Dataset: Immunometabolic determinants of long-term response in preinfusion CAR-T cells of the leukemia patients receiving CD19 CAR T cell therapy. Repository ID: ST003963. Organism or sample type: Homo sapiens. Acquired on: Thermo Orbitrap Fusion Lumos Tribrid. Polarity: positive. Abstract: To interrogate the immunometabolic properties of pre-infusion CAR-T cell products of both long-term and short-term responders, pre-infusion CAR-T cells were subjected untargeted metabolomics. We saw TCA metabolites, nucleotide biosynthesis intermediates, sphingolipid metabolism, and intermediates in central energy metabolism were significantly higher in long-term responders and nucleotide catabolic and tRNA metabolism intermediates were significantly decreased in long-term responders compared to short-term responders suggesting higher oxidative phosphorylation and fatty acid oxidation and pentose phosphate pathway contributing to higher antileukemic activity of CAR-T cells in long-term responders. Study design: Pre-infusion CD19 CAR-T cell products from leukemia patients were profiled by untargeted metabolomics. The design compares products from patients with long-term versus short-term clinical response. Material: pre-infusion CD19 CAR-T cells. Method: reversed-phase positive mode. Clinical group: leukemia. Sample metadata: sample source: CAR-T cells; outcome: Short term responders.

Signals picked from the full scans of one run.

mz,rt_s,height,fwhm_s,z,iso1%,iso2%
818.639,718,2.8e5,3,-,-,-
876.570,718,2.7e5,5,-,-,-
341.305,718,2.4e5,9,-,-,-
975.515,718,2.2e5,3,-,-,-
897.545,718,1.6e5,6,-,-,-
294.939,719,1.3e6,4,-,-,-
566.889,719,1.2e6,3,-,-,-
800.648,719,1.1e6,9,-,-,-
178.123,719,9.7e5,3,-,-,-
186.222,719,8.8e5,3,-,-,-
446.888,719,7.6e5,4,-,-,-
194.118,719,6.5e5,4,-,-,-
634.876,719,6.5e5,4,-,-,-
378.900,719,6.3e5,4,-,-,-
472.902,719,6.3e5,4,-,-,-
802.662,719,5.4e5,9,-,-,-
144.982,719,5.3e5,38,-,-,-
214.253,719,4.7e5,2,-,-,-
114.091,719,4.3e5,4,-,-,-
488.873,719,4.1e5,5,-,-,-
420.885,719,3.9e5,5,-,-,-
218.211,719,3.5e5,3,-,-,-
556.861,719,3.5e5,4,-,-,-
310.913,719,3.4e5,4,-,-,-
146.980,719,3.1e5,6,-,-,-
138.091,719,2.8e5,110,-,-,-
142.159,719,2.8e5,5,-,-,-
923.740,719,2.6e5,6,1,68,-
582.863,719,2.2e5,3,-,-,-
906.827,719,1.9e5,3,-,-,-
830.684,719,1.8e5,11,-,-,-
167.118,719,1.6e5,4,-,-,-
896.539,719,1.6e5,4,-,-,-
540.890,720,8.4e5,4,-,-,-
702.864,720,8.0e5,3,-,-,-
608.877,720,7.4e5,4,-,-,-
514.875,720,4.1e5,4,-,-,-
838.839,720,4.0e5,3,-,-,-
770.851,720,3.6e5,3,-,-,-
624.850,720,2.7e5,3,-,-,-
744.852,720,2.6e5,2,-,-,-
760.823,720,2.2e5,3,-,-,-
676.864,720,2.1e5,2,-,-,-
152.071,720,1.9e5,7,-,-,-
692.836,720,1.9e5,3,-,-,-
156.042,720,5.4e5,4,-,-,-
140.068,721,1.5e6,4,-,-,-
785.588,721,1.4e6,10,-,-,-
113.071,721,1.0e6,5,-,-,-
732.611,721,9.9e5,4,-,-,-
798.541,721,9.7e5,5,1,45,-
800.580,721,8.4e5,3,-,-,-
720.591,721,5.2e5,10,-,-,-
701.560,721,5.1e5,10,-,-,-
786.655,721,3.9e5,9,-,-,-
799.643,721,3.8e5,8,-,-,-
675.544,721,3.8e5,3,1,40,-
790.560,721,3.3e5,6,1,65,-
594.377,721,3.2e5,3,-,-,-
731.543,721,2.8e5,3,-,-,-
776.579,721,2.3e5,4,-,-,-
522.356,721,2.2e5,13,-,-,-
870.703,721,2.2e5,4,-,-,-
708.545,721,2.2e5,13,-,-,-
828.669,721,1.8e5,9,-,-,-
779.539,721,1.7e5,5,-,-,-
338.342,721,8.7e5,5,1,30,-
496.340,721,2.1e5,13,-,-,-
844.528,721,1.9e5,5,-,-,-
288.922,722,5.1e5,3,-,-,-
306.894,722,2.5e5,3,-,-,-
272.944,722,1.7e5,2,-,-,-
110.071,722,1.4e6,4,-,-,-
102.034,722,1.3e6,2,-,-,-
163.098,722,1.2e6,9,-,-,-
202.109,722,9.5e5,3,-,-,-
150.103,722,8.3e5,3,-,-,-
149.082,722,7.5e5,3,-,-,-
165.113,722,7.5e5,3,-,-,-
136.087,722,7.4e5,3,-,-,-
138.102,722,6.7e5,3,-,-,-
178.109,722,5.6e5,3,-,-,-
220.935,722,5.3e5,3,-,-,-
190.109,722,5.2e5,3,-,-,-
177.114,722,4.6e5,3,-,-,-
512.468,722,4.6e5,3,-,-,-
128.082,722,4.0e5,5,-,-,-
138.027,722,3.9e5,3,-,-,-
125.082,722,3.7e5,3,-,-,-
181.108,722,3.6e5,8,-,-,-
175.098,722,3.6e5,4,-,-,-
139.098,722,3.0e5,3,-,-,-
154.098,722,2.9e5,3,-,-,-
194.140,722,2.8e5,2,-,-,-
220.119,722,2.6e5,2,-,-,-
165.077,722,2.6e5,4,-,-,-
148.087,722,2.2e5,4,-,-,-
135.066,722,2.0e5,8,-,-,-
155.093,722,1.9e5,2,-,-,-
169.046,722,1.8e5,2,-,-,-
